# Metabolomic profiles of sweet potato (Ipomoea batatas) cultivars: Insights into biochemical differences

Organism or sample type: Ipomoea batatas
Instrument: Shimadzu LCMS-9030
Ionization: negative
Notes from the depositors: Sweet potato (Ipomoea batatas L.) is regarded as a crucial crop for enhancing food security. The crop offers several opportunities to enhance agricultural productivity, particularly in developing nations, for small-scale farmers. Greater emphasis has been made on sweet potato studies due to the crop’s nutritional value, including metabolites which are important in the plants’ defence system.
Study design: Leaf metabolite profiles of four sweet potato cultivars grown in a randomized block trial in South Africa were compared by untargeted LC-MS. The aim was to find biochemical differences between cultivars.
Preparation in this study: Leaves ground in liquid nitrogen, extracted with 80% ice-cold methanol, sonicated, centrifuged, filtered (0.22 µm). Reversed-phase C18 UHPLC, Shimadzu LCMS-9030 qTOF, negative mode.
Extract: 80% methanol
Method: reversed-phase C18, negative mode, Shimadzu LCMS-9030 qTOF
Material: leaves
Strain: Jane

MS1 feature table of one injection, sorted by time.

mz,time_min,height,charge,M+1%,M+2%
421.7577,8.12,2.0e3,-,-,-
448.2229,8.12,1.5e3,-,-,-
575.1717,8.12,1.3e3,-,-,-
448.1551,8.12,1.3e3,-,-,-
117.9282,8.13,9.8e2,-,-,-
421.6705,8.13,2.1e3,-,-,-
421.9405,8.13,1.2e3,-,-,-
421.5032,8.13,1.1e3,-,-,-
447.1616,8.13,1.1e3,-,-,-
280.1770,8.13,1.1e3,-,-,-
421.9705,8.13,1.1e3,-,-,-
447.4900,8.13,1.0e3,-,-,-
447.8112,8.14,9.9e2,-,-,-
421.7350,8.15,1.1e3,-,-,-
447.9062,8.15,9.9e2,-,-,-
448.3824,8.15,2.7e3,-,-,-
541.1956,8.15,1.3e3,-,-,-
613.2447,8.16,3.2e3,1,55,-
681.2341,8.16,2.0e3,1,53,-
691.1889,8.16,1.6e3,1,60,45
447.8178,8.16,1.0e3,-,-,-
447.6417,8.16,1.1e3,-,-,-
627.2382,8.17,1.7e3,1,36,43
447.4785,8.17,1.5e3,2,88,-
689.2419,8.17,1.2e3,-,-,-
516.1244,8.17,1.0e3,-,-,-
421.8078,8.17,1.0e3,-,-,-
448.1821,8.18,1.3e3,-,-,-
660.2597,8.18,1.7e3,-,-,-
421.7462,8.18,1.6e3,-,-,-
447.5343,8.19,1.5e3,-,-,-
541.3183,8.20,2.9e3,-,-,-
448.3719,8.20,2.3e3,-,-,-
447.3529,8.20,1.3e3,-,-,-
447.4689,8.20,1.4e3,-,-,-
542.3212,8.21,1.2e3,-,-,-
421.4584,8.21,1.4e3,-,-,-
423.3488,8.21,1.2e3,-,-,-
448.3804,8.22,1.3e3,-,-,-
667.2781,8.22,1.0e3,-,-,-
405.2922,8.22,1.0e3,-,-,-
421.8289,8.23,1.2e3,-,-,-
622.2771,8.24,2.2e3,1,32,-
871.5110,8.24,1.2e3,-,-,-
423.9777,8.24,1.0e3,-,-,-
423.5748,8.24,1.2e3,-,-,-
665.2634,8.24,1.1e3,-,-,-
422.3425,8.25,1.3e3,-,-,-
421.6664,8.25,1.2e3,-,-,-
421.4250,8.25,9.7e2,-,-,-
447.3749,8.25,2.0e3,-,-,-
867.4787,8.25,1.8e3,-,-,-
423.6889,8.26,1.2e3,2,66,-
423.8415,8.26,9.5e2,-,-,-
423.7493,8.26,2.2e3,-,-,-
423.4733,8.26,2.0e3,-,-,-
893.4944,8.26,1.3e3,1,54,-
563.1709,8.26,1.2e3,-,-,-
421.4819,8.26,1.0e3,-,-,-
421.3833,8.26,2.1e3,-,-,-
423.5230,8.26,1.5e3,-,-,-
481.2114,8.27,2.0e3,-,-,-
845.4962,8.27,1.4e3,-,-,-
521.2297,8.28,1.8e3,-,-,-
847.5133,8.28,1.5e3,-,-,-
423.8474,8.28,1.1e3,-,-,-
577.1863,8.28,1.4e3,-,-,-
492.2436,8.28,3.2e3,-,-,-
421.3673,8.28,3.0e3,-,-,-
423.7966,8.28,1.2e3,-,-,-
559.2282,8.29,2.7e3,1,29,-
255.2333,8.29,2.4e3,-,-,-
543.2113,8.29,1.5e3,-,-,-
424.6279,8.29,1.2e3,-,-,-
424.4787,8.29,1.0e3,-,-,-
424.7518,8.30,1.6e3,-,-,-
421.3390,8.30,1.2e3,-,-,-
627.2167,8.30,1.3e3,-,-,-
637.2684,8.30,3.8e3,1,40,-
423.6903,8.31,1.4e3,-,-,-
423.5800,8.31,1.2e3,3,121,-
525.1792,8.31,1.2e3,-,-,-
424.3807,8.32,1.6e3,-,-,-
423.7265,8.32,1.4e3,-,-,-
578.2549,8.32,1.8e3,-,-,-
421.3713,8.32,1.4e3,-,-,-
423.4981,8.32,1.1e3,-,-,-
473.2686,8.33,1.7e3,1,41,-
423.5166,8.33,1.1e3,-,-,-
424.3518,8.33,1.5e3,-,-,-
423.7771,8.33,1.1e3,-,-,-
429.3016,8.34,2.8e3,1,34,-
423.5366,8.35,9.9e2,-,-,-
447.3704,8.35,1.1e3,-,-,-
509.2891,8.36,1.2e3,-,-,-
423.3767,8.36,3.2e3,-,-,-
713.5137,8.37,1.6e3,-,-,-
424.3832,8.39,1.7e3,-,-,-
423.4710,8.40,1.3e3,-,-,-
437.2677,8.40,1.2e3,-,-,-
359.2596,8.40,1.2e3,-,-,-
583.3165,8.41,1.0e3,-,-,-
787.5792,8.44,2.8e3,1,33,-
740.5703,8.44,2.5e3,-,-,-
255.1739,8.44,2.2e3,-,-,-
255.1688,8.45,1.6e3,-,-,-
741.5734,8.47,1.2e3,-,-,-
395.2784,8.47,1.0e3,-,-,-
389.2701,8.47,9.8e2,-,-,-
409.3120,8.48,3.4e3,1,39,-
193.0505,8.48,2.1e3,-,-,-
293.1769,8.48,1.0e3,-,-,-
537.3872,8.48,1.1e3,-,-,-
778.5464,8.48,2.0e3,1,58,-
132.9231,8.48,1.5e3,-,-,-
321.2112,8.48,1.3e3,-,-,-
341.2701,8.50,1.3e3,-,-,-
281.1864,8.51,2.8e3,-,-,-
551.1964,8.52,1.1e3,-,-,-
450.3877,8.52,1.8e3,-,-,-
449.8965,8.53,1.4e3,-,-,-
449.5052,8.53,1.3e3,-,-,-
547.2453,8.53,1.1e3,-,-,-
281.2489,8.53,1.9e3,-,-,-
450.4008,8.54,2.6e3,-,-,-
449.8037,8.54,1.0e3,3,53,-
423.3608,8.54,1.1e3,-,-,-
449.4895,8.54,1.0e3,-,-,-
549.1937,8.54,3.5e3,1,40,-
449.5215,8.54,1.1e3,-,-,-
412.1930,8.55,2.6e3,-,-,-
450.7354,8.55,9.7e2,-,-,-
921.5251,8.56,1.4e3,1,38,-
449.7924,8.56,1.4e3,-,-,-
708.4681,8.56,1.7e3,-,-,-
603.2018,8.56,1.2e3,1,45,-
450.3872,8.56,2.1e3,-,-,-
507.2266,8.56,1.8e3,-,-,-
653.2311,8.56,1.4e3,-,-,-
449.7560,8.56,1.1e3,-,-,-
316.9483,8.57,1.2e3,-,-,-
433.1918,8.57,1.1e3,-,-,-
449.9532,8.57,9.4e2,-,-,-
117.9281,8.57,1.0e3,-,-,-
431.1959,8.58,2.3e3,1,20,-
402.1640,8.58,2.3e3,-,-,-
248.9608,8.58,1.2e3,-,-,-
413.1952,8.58,1.0e3,-,-,-
404.1617,8.58,1.1e3,-,-,-
585.2433,8.59,2.8e3,-,-,-
450.4004,8.59,2.3e3,-,-,-
470.1985,8.59,2.4e3,-,-,-
281.1834,8.61,2.3e3,-,-,-
449.8292,8.61,1.0e3,-,-,-
449.9944,8.61,1.1e3,-,-,-
709.4752,8.61,1.0e3,-,-,-
457.3326,8.62,1.5e3,-,-,-
450.3850,8.62,1.4e3,-,-,-
452.2758,8.65,9.5e2,-,-,-
112.9853,8.65,1.5e3,-,-,-
281.1878,8.66,2.0e3,-,-,-
569.2269,8.66,1.0e3,-,-,-
463.2840,8.66,1.0e3,-,-,-
450.3846,8.69,1.1e3,-,-,-
968.3907,8.72,1.7e3,-,-,-
481.3138,8.72,1.6e3,-,-,-
764.5284,8.72,1.1e3,-,-,-
962.3967,8.73,3.3e3,-,-,-
966.3928,8.73,3.1e3,-,-,-
960.3992,8.74,1.6e3,-,-,-
998.3740,8.76,2.1e3,-,-,-
996.3764,8.77,1.1e3,-,-,-
515.3539,8.78,2.1e3,1,41,-
395.2265,8.78,1.2e3,-,-,-
965.3983,8.78,1.0e3,-,-,-
766.5264,8.79,1.0e3,-,-,-
449.3813,8.80,1.2e3,-,-,-
411.2915,8.84,1.8e3,1,37,-
341.3066,8.90,1.4e3,1,35,-
515.2788,8.92,1.9e3,-,-,-
606.4109,8.95,1.0e3,-,-,-
673.2660,8.96,1.8e3,1,41,-
476.2870,8.97,1.5e3,-,-,-
531.2431,9.02,3.0e3,-,-,-
532.2465,9.03,1.5e3,-,-,-
469.2914,9.03,9.7e2,-,-,-
433.3240,9.03,3.6e3,1,18,-
467.2942,9.04,2.4e3,-,-,-
431.4522,9.05,2.1e3,-,-,-
461.3282,9.10,2.3e3,-,-,-
537.3877,9.14,9.5e2,-,-,-
458.3367,9.20,2.3e3,-,-,-
684.4708,9.21,2.2e3,-,-,-
832.5084,9.23,2.9e3,-,-,-
687.4936,9.23,1.1e3,-,-,-
536.3891,9.28,1.9e3,-,-,-
683.2594,9.30,1.1e3,-,-,-
433.2366,9.31,1.2e3,-,-,-
610.3980,9.31,1.4e3,-,-,-
611.3931,9.32,1.4e3,-,-,-
620.4261,9.32,3.5e3,-,-,-
609.3940,9.32,3.1e3,-,-,-
389.2975,9.37,1.3e3,-,-,-
662.4864,9.39,9.4e2,-,-,-
423.2528,9.40,1.0e3,-,-,-
662.2806,9.40,1.7e3,-,-,-
356.3258,9.41,2.1e3,-,-,-
423.3103,9.41,1.0e3,-,-,-
661.4825,9.46,2.0e3,-,-,-
417.3021,9.48,1.3e3,-,-,-
711.4987,9.50,1.9e3,-,-,-
746.4998,9.51,1.9e3,-,-,-
842.4743,9.51,1.7e3,-,-,-
710.5225,9.51,1.8e3,-,-,-
686.4859,9.52,1.9e3,-,-,-
712.5038,9.53,9.4e2,-,-,-
843.4775,9.53,1.1e3,-,-,-
608.4265,9.55,2.3e3,-,-,-
979.5660,9.56,1.5e3,1,57,-
597.3942,9.57,2.3e3,1,43,-
599.3928,9.58,9.8e2,-,-,-
549.4019,9.60,1.9e3,-,-,-
833.5184,9.62,2.9e3,-,-,-
834.5227,9.64,1.5e3,-,-,-
411.2214,9.65,1.2e3,-,-,-
452.2870,9.66,9.8e2,-,-,-
776.5551,9.75,1.6e3,-,-,-
730.5488,9.75,1.2e3,-,-,-
766.5260,9.76,1.3e3,-,-,-
659.4671,9.84,9.8e2,-,-,-
478.3027,9.89,1.0e3,-,-,-
458.3754,9.90,1.6e3,-,-,-
477.2994,9.90,3.8e3,-,-,-
786.6119,9.94,1.2e3,1,51,-
833.6215,9.98,9.5e2,-,-,-
439.3224,10.00,1.8e3,1,44,-
832.6174,10.00,1.8e3,-,-,-
822.5886,10.00,1.2e3,-,-,-
613.4083,10.03,3.2e3,1,39,-
918.5639,10.04,1.1e3,1,63,-
612.4130,10.05,3.1e3,-,-,-
703.3559,10.14,1.0e3,-,-,-
974.5554,10.15,2.3e3,1,38,-
984.5905,10.15,2.6e3,-,-,-
982.8007,10.15,9.9e2,-,-,-
981.7531,10.17,1.7e3,-,-,-
983.7631,10.17,9.9e2,-,-,-
621.3068,10.20,1.4e3,-,-,-
981.7941,10.20,1.0e3,-,-,-
981.7698,10.21,1.8e3,-,-,-
433.3458,10.22,2.6e3,-,-,-
946.5953,10.24,1.5e3,-,-,-
861.6525,10.25,1.6e3,-,-,-
850.6201,10.26,2.0e3,1,52,-
459.3487,10.26,2.9e3,-,-,-
860.6490,10.27,3.0e3,-,-,-
446.3770,10.27,2.4e3,-,-,-
947.5979,10.27,1.1e3,-,-,-
814.6434,10.28,2.0e3,1,49,-
460.3525,10.28,9.9e2,-,-,-
852.6197,10.28,1.1e3,-,-,-
447.3808,10.29,1.1e3,-,-,-
758.6885,10.29,1.1e3,-,-,-
795.4616,10.32,1.1e3,-,-,-
712.4046,10.32,9.6e2,-,-,-
761.5534,10.33,2.3e3,-,-,-
758.7286,10.33,2.3e3,-,-,-
748.6648,10.33,1.5e3,-,-,-
842.4955,10.33,1.5e3,-,-,-
816.5025,10.33,1.4e3,1,49,61
831.4854,10.33,2.7e3,-,-,-
759.7344,10.34,1.2e3,-,-,-
713.6826,10.34,1.1e3,-,-,-
827.5352,10.34,3.0e3,-,-,-
794.5206,10.34,1.0e3,-,-,-
812.4638,10.34,2.6e3,-,-,-
775.5346,10.35,2.9e3,1,49,-
715.5471,10.35,1.0e3,-,-,-
808.5367,10.35,3.1e3,-,-,-
813.4668,10.36,1.9e3,-,-,-
759.6924,10.36,1.7e3,-,-,-
714.5445,10.36,3.8e3,-,-,-
809.5386,10.36,1.9e3,-,-,-
752.5199,10.36,1.9e3,-,-,-
828.5379,10.37,1.1e3,-,-,-
830.4748,10.37,2.9e3,-,-,-
758.7071,10.38,3.7e3,1,48,-
844.6581,10.38,1.3e3,-,-,-
758.6908,10.40,1.3e3,-,-,-
844.6577,10.41,1.3e3,-,-,-
832.4937,10.42,1.3e3,-,-,-
712.6907,10.43,1.2e3,-,-,-
759.6911,10.43,1.5e3,-,-,-
758.7115,10.44,3.3e3,-,-,-
758.6893,10.45,1.2e3,-,-,-
311.2020,10.47,1.7e3,-,-,-
758.7003,10.47,2.1e3,-,-,-
748.6787,10.48,1.4e3,-,-,-
712.6935,10.49,1.1e3,-,-,-
758.7088,10.51,1.6e3,-,-,-
415.3222,10.52,1.8e3,1,33,-
817.5109,10.52,1.5e3,-,-,-
831.4787,10.53,1.3e3,-,-,-
758.7072,10.59,1.0e3,-,-,-
809.5014,10.59,1.5e3,-,-,-
820.5312,10.61,2.3e3,-,-,-
709.4830,10.68,3.1e3,-,-,-
713.5401,10.70,1.7e3,-,-,-
713.5140,10.70,1.6e3,-,-,-
710.4865,10.72,1.6e3,-,-,-
789.5172,10.72,1.1e3,-,-,-
687.4952,10.72,1.0e3,-,-,-
713.5221,10.72,1.5e3,-,-,-
441.3382,10.83,1.2e3,1,43,-
415.3224,10.83,2.2e3,-,-,-
774.5310,10.91,1.1e3,1,54,-
784.5596,10.92,2.6e3,1,48,-
738.5540,10.92,1.1e3,-,-,-
383.3535,10.94,1.7e3,-,-,-
819.5283,10.97,2.3e3,-,-,-
820.5310,11.00,1.5e3,1,36,-
984.6003,11.03,1.2e3,-,-,-
760.5591,11.05,1.2e3,1,49,-
742.5481,11.05,1.1e3,-,-,-
983.5973,11.06,1.9e3,-,-,-
441.3381,11.10,3.7e3,1,35,-
134.8944,11.26,1.6e3,-,-,-
168.8360,11.43,1.0e3,-,-,-
174.9559,11.44,2.6e3,-,-,-
242.9437,11.44,9.4e2,-,-,-
170.8330,11.46,1.6e3,-,-,-
172.8305,11.47,1.6e3,-,-,-
160.8418,11.55,1.6e3,-,-,-
162.8388,11.57,1.7e3,-,-,-
320.8862,11.59,1.9e3,-,-,-
326.9039,11.59,1.1e3,-,-,-
211.9180,11.59,1.0e3,-,-,-
338.8693,11.60,1.5e3,-,-,-
170.8706,11.60,1.2e3,-,-,-
221.9467,11.64,1.8e3,-,-,-
472.8344,11.65,1.4e3,-,-,-
145.9308,11.65,1.7e3,-,-,-
258.9159,11.67,1.9e3,-,-,-
134.8650,11.68,1.7e3,-,-,-
322.8799,11.70,2.8e3,-,-,-
318.7988,11.70,1.2e3,-,-,-
324.8880,11.70,9.8e2,-,-,-
492.7721,11.71,1.6e3,-,-,-
466.8177,11.71,9.6e2,-,-,-
338.8733,11.71,2.0e3,-,-,-
316.8018,11.72,1.4e3,-,-,-
470.8263,11.72,1.6e3,-,-,-
312.8518,11.72,1.6e3,-,-,-
424.8188,11.73,1.3e3,-,-,-
406.8605,11.73,1.1e3,-,-,-
404.8468,11.74,1.2e3,-,-,-
310.8633,11.74,1.6e3,-,-,-
476.7766,11.75,1.5e3,-,-,-
376.8512,11.76,1.4e3,-,-,-
309.8653,11.76,1.3e3,-,-,-
102.9483,11.77,1.5e3,-,-,-
414.7551,11.77,1.5e3,-,-,-
278.8533,11.77,9.5e2,-,-,-
498.7844,11.78,1.8e3,-,-,-
335.8623,11.78,1.5e3,-,-,-
352.8541,11.78,1.2e3,-,-,-
132.8675,11.79,1.5e3,-,-,-
556.7230,11.79,9.9e2,-,-,-
554.7203,11.79,2.3e3,-,-,-
396.7888,11.79,1.6e3,-,-,-
502.7621,11.79,1.1e3,-,-,-
337.8615,11.79,1.1e3,-,-,-
264.8745,11.79,1.7e3,-,-,-
136.9094,11.79,1.3e3,-,-,-
334.8640,11.80,1.2e3,-,-,-
408.7902,11.80,1.3e3,-,-,-
252.8297,11.80,1.2e3,-,-,-
484.8035,11.81,1.6e3,-,-,-
338.8686,11.81,2.4e3,-,-,-
262.8584,11.81,2.2e3,-,-,-
328.8294,11.81,1.6e3,-,-,-
300.8326,11.81,1.4e3,-,-,-
326.8304,11.82,3.2e3,-,-,-
410.8043,11.82,2.3e3,-,-,-
456.7558,11.82,1.3e3,-,-,-
478.7901,11.82,1.1e3,-,-,-
474.7754,11.82,1.0e3,-,-,-
306.8682,11.82,1.6e3,-,-,-
424.7842,11.83,3.1e3,-,-,-
342.8200,11.83,2.0e3,-,-,-
307.8570,11.83,2.9e3,-,-,-
453.7874,11.83,1.0e3,-,-,-
386.8419,11.84,3.2e3,-,-,-
298.8350,11.84,3.0e3,-,-,-
338.8678,11.84,1.8e3,-,-,-
340.8358,11.85,2.6e3,-,-,-
180.8994,11.85,2.6e3,-,-,-
395.7823,11.86,1.1e3,-,-,-
178.9775,11.87,1.2e3,-,-,-
338.8633,11.90,1.6e3,-,-,-
196.8874,11.91,2.3e3,-,-,-
240.9106,11.91,1.2e3,-,-,-
338.8675,11.94,1.3e3,-,-,-
338.8592,11.96,1.1e3,-,-,-
192.9294,11.97,1.0e3,-,-,-
375.8441,11.98,9.9e2,-,-,-
182.8968,11.98,9.7e2,-,-,-
338.8620,11.98,1.1e3,-,-,-
342.8246,12.00,1.2e3,-,-,-
196.8852,12.15,1.1e3,-,-,-
